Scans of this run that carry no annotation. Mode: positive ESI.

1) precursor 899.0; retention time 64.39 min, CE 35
770.4:35.7
803.2:23.1
810.6:100.0
811.5:29.8
862.3:46.3
864.8:63.1
880.9:68.6
882.8:33.9
883.6:23.7
887.5:34.8

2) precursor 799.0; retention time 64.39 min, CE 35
406.2:40.7
760.7:49.5
769.8:50.6
778.7:91.1
779.6:42.7
782.0:67.6
783.8:100.0
784.8:50.8

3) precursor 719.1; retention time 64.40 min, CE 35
406.0:11.4
684.5:5.8
694.1:9.2
696.8:7.0
698.5:6.4
705.3:12.9
706.1:20.5
707.3:100.0
709.1:51.4
709.8:18.1

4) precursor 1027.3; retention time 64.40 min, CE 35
810.7:35.4
925.5:41.1
932.4:40.6
960.5:38.4
971.4:48.2
1001.9:41.8
1006.5:36.1
1007.6:40.1
1008.8:100.0
1009.7:36.4

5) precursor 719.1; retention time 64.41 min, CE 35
406.0:10.3
659.3:9.4
685.8:11.5
694.7:15.2
704.4:11.2
705.6:33.1
706.7:15.9
707.4:100.0
709.2:78.3
710.1:11.0

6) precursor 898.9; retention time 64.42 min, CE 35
770.3:52.1
802.9:28.6
810.6:100.0
811.6:43.4
830.7:23.9
835.6:25.7
862.4:29.0
879.1:28.4
881.3:74.6
882.8:57.3

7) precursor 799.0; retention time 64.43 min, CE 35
405.8:34.9
713.6:41.1
768.9:37.8
770.4:35.7
778.2:38.2
779.3:79.1
781.5:100.0
784.7:35.3
785.6:84.6
788.1:45.8

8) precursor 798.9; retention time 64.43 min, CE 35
406.0:52.8
701.6:74.2
710.2:51.5
739.1:56.9
762.3:58.4
767.0:100.0
768.9:57.3
769.6:62.9
785.0:49.5
789.2:67.5

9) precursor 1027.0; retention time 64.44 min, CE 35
805.3:27.1
810.6:36.7
923.8:30.6
960.6:31.3
962.7:70.4
1001.3:39.8
1003.2:41.2
1006.2:32.4
1006.8:50.1
1008.6:100.0

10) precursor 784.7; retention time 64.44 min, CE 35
405.9:44.3
745.2:46.9
760.5:34.9
766.5:100.0
767.8:73.3
769.3:57.7
772.3:46.6
774.5:64.2

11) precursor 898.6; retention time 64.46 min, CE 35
810.2:40.7
810.8:100.0
811.6:45.2
835.2:46.2
864.3:42.4
865.1:41.1
869.3:33.6
880.9:44.4
882.8:78.2
883.5:42.1

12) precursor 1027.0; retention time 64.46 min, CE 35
810.6:25.7
834.9:24.6
960.4:31.9
994.8:36.3
1001.6:33.3
1002.6:30.1
1003.5:26.0
1006.2:29.0
1007.6:29.8
1008.7:100.0

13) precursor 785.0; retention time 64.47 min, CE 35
406.1:62.5
731.5:49.3
745.3:49.0
754.8:85.1
766.2:100.0
768.2:46.9
769.0:53.7
770.8:82.6
772.5:51.0
774.5:53.3

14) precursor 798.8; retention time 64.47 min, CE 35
405.9:55.6
667.8:45.5
739.1:53.1
766.9:59.8
769.5:53.2
779.3:94.7
781.3:47.9
783.6:100.0
784.9:46.6
787.9:56.3

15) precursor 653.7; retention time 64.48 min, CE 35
405.9:45.8
550.4:42.9
634.0:78.8
634.7:23.0
635.8:95.4
636.8:100.0
638.6:30.2
642.1:27.4
643.5:35.1
644.5:78.1

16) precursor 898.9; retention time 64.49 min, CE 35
810.5:100.0
811.6:34.1
830.8:23.5
836.8:26.4
861.9:26.6
862.8:27.3
865.1:31.0
874.4:23.6
880.6:23.1
882.9:43.1

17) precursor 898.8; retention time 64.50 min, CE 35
803.0:27.5
810.5:100.0
811.7:39.5
835.3:37.8
863.3:30.0
865.0:25.5
874.4:68.5
881.3:29.1
882.9:32.3
884.6:32.3

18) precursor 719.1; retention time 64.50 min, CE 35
405.8:10.2
643.2:8.6
669.2:6.8
682.4:9.9
683.8:7.1
704.7:8.8
705.4:16.0
707.3:100.0
709.2:68.2
710.2:7.6

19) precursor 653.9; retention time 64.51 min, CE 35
406.1:54.1
451.4:22.9
550.4:63.8
634.3:81.1
635.3:50.0
636.9:23.1
638.4:100.0
642.2:38.6
643.8:40.0
644.9:21.7

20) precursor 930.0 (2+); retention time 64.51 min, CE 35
725.6:51.3
880.5:100.0
908.6:54.8
912.5:66.6
1021.4:91.5
1105.3:49.5
1134.7:73.3
1464.8:97.3
1781.7:89.3
1841.4:49.8

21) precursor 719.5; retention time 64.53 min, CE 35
405.9:14.1
522.3:5.1
643.9:5.4
688.1:4.7
704.4:9.3
705.4:9.6
706.3:11.9
707.5:78.2
709.3:100.0
710.7:9.0

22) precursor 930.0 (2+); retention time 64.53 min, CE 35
583.5:37.1
831.0:39.8
871.6:33.7
880.4:100.0
908.6:46.8
912.6:40.3
1134.7:52.6
1276.7:51.7
1363.7:43.5
1464.7:50.7

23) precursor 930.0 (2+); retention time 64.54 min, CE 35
583.5:26.1
831.1:30.8
871.5:38.2
880.5:100.0
908.5:50.0
951.8:25.7
1134.7:69.4
1276.7:63.2
1363.8:38.1
1464.8:31.6

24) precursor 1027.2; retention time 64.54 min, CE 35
810.7:71.4
919.6:33.3
962.7:54.6
971.2:34.2
992.8:44.4
1001.6:76.3
1006.6:52.7
1008.2:59.5
1009.3:100.0
1011.9:45.3

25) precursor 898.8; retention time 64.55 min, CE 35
810.5:100.0
811.7:45.1
858.6:42.4
862.2:42.5
864.6:88.8
869.3:50.0
874.7:43.2
881.2:38.8
882.3:38.4
884.5:38.7

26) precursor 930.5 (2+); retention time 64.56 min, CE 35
583.5:30.8
733.1:43.0
871.5:28.9
880.6:100.0
908.5:37.4
951.7:27.4
1134.6:30.8
1276.6:34.5
1363.8:32.6
1464.7:26.1

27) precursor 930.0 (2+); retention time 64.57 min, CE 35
583.5:34.7
725.4:38.4
831.1:36.0
880.4:88.9
908.6:37.6
993.5:33.6
1021.5:36.5
1134.6:100.0
1276.8:46.0
1464.7:51.6

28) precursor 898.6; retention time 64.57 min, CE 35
809.8:27.9
810.7:100.0
811.6:44.3
835.0:27.3
861.9:32.0
863.1:33.2
878.8:25.1
881.2:73.1
882.9:32.6
885.0:31.2

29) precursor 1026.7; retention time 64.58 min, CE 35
810.7:46.7
860.1:46.9
928.7:41.6
945.9:56.2
951.5:39.8
960.7:65.1
963.1:37.0
1001.3:45.9
1006.3:38.3
1008.9:100.0

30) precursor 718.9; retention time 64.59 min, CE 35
406.0:14.9
692.9:11.6
694.6:9.3
698.4:8.6
704.2:9.5
705.4:22.8
707.0:50.0
707.7:70.9
709.3:100.0
710.2:8.1

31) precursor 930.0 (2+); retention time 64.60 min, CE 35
583.5:22.0
725.5:20.3
733.1:25.8
838.6:19.9
871.7:19.4
880.6:100.0
908.5:38.8
1134.7:49.9
1276.7:25.3
1464.8:33.1

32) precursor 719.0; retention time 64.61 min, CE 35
406.0:19.0
550.6:7.8
688.4:7.8
692.6:13.9
696.4:17.4
704.8:32.2
705.6:17.7
707.1:40.5
707.7:81.9
709.2:100.0

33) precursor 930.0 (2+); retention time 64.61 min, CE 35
583.4:17.2
872.1:29.0
881.0:100.0
907.9:19.9
909.6:24.9
912.9:28.5
1134.6:23.6
1135.7:21.2
1277.8:26.9
1465.7:32.8

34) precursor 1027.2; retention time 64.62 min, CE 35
810.6:51.2
923.5:39.2
946.1:38.9
960.9:68.3
962.8:44.9
989.7:42.7
994.6:35.9
1006.4:69.1
1008.9:100.0
1011.9:34.9

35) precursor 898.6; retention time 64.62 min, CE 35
810.6:100.0
811.5:52.2
864.5:53.9
872.3:33.3
874.2:56.2
878.8:47.9
881.1:77.9
881.7:40.8
882.8:67.4
883.6:36.7

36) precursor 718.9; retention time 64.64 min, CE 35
406.0:10.5
550.5:6.9
691.9:6.5
694.5:8.9
696.3:9.4
704.9:10.3
705.7:15.0
707.3:100.0
709.3:70.5
710.6:7.0

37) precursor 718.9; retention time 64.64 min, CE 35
405.9:14.0
664.9:6.6
692.9:6.8
693.9:12.8
704.3:8.5
705.5:17.3
706.2:9.7
707.4:100.0
709.2:55.0
710.6:6.4

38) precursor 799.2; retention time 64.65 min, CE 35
667.5:53.4
746.4:48.9
766.5:51.3
769.1:84.3
770.4:52.8
779.1:90.6
780.7:63.4
782.0:100.0
783.2:66.8
785.0:74.2

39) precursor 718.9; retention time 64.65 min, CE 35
405.9:31.6
526.2:13.7
691.4:35.2
695.2:21.2
696.6:26.5
705.6:41.4
706.8:94.4
707.5:100.0
708.1:38.5
709.2:88.7

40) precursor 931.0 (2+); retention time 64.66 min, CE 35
583.4:25.7
872.1:31.5
880.9:100.0
908.5:30.2
1134.6:28.6
1135.7:24.1
1276.6:18.5
1277.8:30.8
1364.7:25.1
1465.8:31.1

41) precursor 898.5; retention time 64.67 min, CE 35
810.6:100.0
811.5:42.1
835.4:40.0
840.7:35.4
858.2:55.4
864.6:73.2
869.5:69.5
881.2:56.6
882.3:59.9
883.3:42.1

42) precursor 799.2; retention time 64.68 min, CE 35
734.8:54.4
743.1:63.9
747.7:35.2
757.3:35.3
769.1:53.7
781.6:100.0
783.4:63.4
785.2:35.6
788.4:54.6

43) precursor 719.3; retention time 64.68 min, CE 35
405.9:10.8
526.5:8.2
676.0:9.9
694.2:8.0
704.7:9.8
705.7:28.4
706.5:12.4
707.4:100.0
709.3:65.4
710.4:13.7

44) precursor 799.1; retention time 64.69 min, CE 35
406.0:51.8
706.2:49.0
756.1:36.9
769.2:68.5
771.3:96.6
778.7:48.1
780.9:88.8
783.4:100.0
784.8:83.3
786.7:45.9

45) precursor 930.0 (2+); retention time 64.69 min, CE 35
583.4:19.9
733.4:21.0
880.8:100.0
908.5:28.2
1134.7:31.8
1135.7:30.9
1276.7:19.9
1277.7:26.5
1364.7:21.0
1465.8:28.8

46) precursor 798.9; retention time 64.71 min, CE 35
682.4:40.3
713.6:48.5
767.0:40.4
778.6:70.4
783.9:100.0
785.1:44.0

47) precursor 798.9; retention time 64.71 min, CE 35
767.1:36.9
771.1:53.6
774.6:34.8
779.2:96.1
780.4:37.0
781.5:53.3
782.3:33.9
784.9:100.0
785.6:51.5
788.3:42.2

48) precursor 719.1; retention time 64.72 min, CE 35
406.0:17.3
684.3:14.3
694.8:12.6
696.5:11.9
704.4:11.9
705.3:44.8
706.3:14.5
707.3:100.0
708.0:20.9
709.2:79.2

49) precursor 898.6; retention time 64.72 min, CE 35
810.7:97.4
811.7:30.3
835.0:37.9
862.1:49.0
863.2:29.4
864.7:81.7
874.4:52.0
881.0:100.0
882.3:32.1
883.0:47.6

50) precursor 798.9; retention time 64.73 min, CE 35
406.0:40.4
734.8:32.9
745.4:43.6
766.9:44.0
779.1:100.0
781.6:43.3
782.9:43.2
785.0:42.0
785.8:40.2
788.2:59.4

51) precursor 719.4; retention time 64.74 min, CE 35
406.0:12.9
550.5:6.8
676.0:9.2
695.5:9.1
696.6:6.1
705.2:30.4
706.2:16.8
707.3:100.0
708.1:18.8
709.3:75.8

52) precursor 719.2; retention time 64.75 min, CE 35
673.4:13.1
690.0:10.3
690.7:9.2
694.5:20.6
704.4:16.0
705.6:37.2
706.8:23.2
707.5:100.0
708.3:9.7
709.3:74.3

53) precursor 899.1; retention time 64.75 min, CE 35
810.6:83.2
811.6:46.9
834.6:36.5
837.7:31.5
862.9:35.4
864.7:72.5
869.3:37.2
874.5:35.7
881.3:100.0
883.1:44.6

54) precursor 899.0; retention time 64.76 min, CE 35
810.5:100.0
811.6:41.5
862.7:51.2
864.6:87.5
869.5:34.3
881.2:34.4
883.2:30.9

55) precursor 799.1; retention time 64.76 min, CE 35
406.0:74.4
745.7:94.2
771.4:94.0
778.5:81.1
781.1:72.3
783.4:79.7
784.0:80.5
784.9:100.0
786.7:72.2
787.8:76.4

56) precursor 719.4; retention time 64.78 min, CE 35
406.0:13.3
643.8:7.8
692.7:7.7
694.7:13.6
696.1:6.8
698.5:6.4
705.5:38.5
706.6:18.8
707.4:100.0
709.2:76.6

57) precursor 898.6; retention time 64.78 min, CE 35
810.6:100.0
811.7:38.8
834.9:34.4
840.8:20.4
862.0:28.5
863.7:21.5
864.6:26.8
878.4:25.9
880.9:35.7
882.9:71.7

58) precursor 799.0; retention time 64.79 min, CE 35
406.0:45.9
734.2:46.2
746.3:59.4
771.3:56.3
778.9:67.2
779.6:75.4
781.4:66.8
783.1:78.3
785.1:100.0
788.1:53.4

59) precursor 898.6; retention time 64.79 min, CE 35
807.8:21.3
810.6:100.0
811.6:47.1
830.7:44.8
862.9:37.0
869.6:25.0
879.0:30.7
881.2:50.0
882.9:31.4

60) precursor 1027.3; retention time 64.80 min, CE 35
810.6:40.8
960.2:48.4
962.8:39.3
989.6:50.7
993.1:44.5
1001.7:39.3
1006.5:52.0
1008.8:100.0
1009.5:33.4
1011.4:38.1

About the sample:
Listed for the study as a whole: food metagenome, blank sample
Mass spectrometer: LTQ-FT (Thermo Fisher Scientific)
Run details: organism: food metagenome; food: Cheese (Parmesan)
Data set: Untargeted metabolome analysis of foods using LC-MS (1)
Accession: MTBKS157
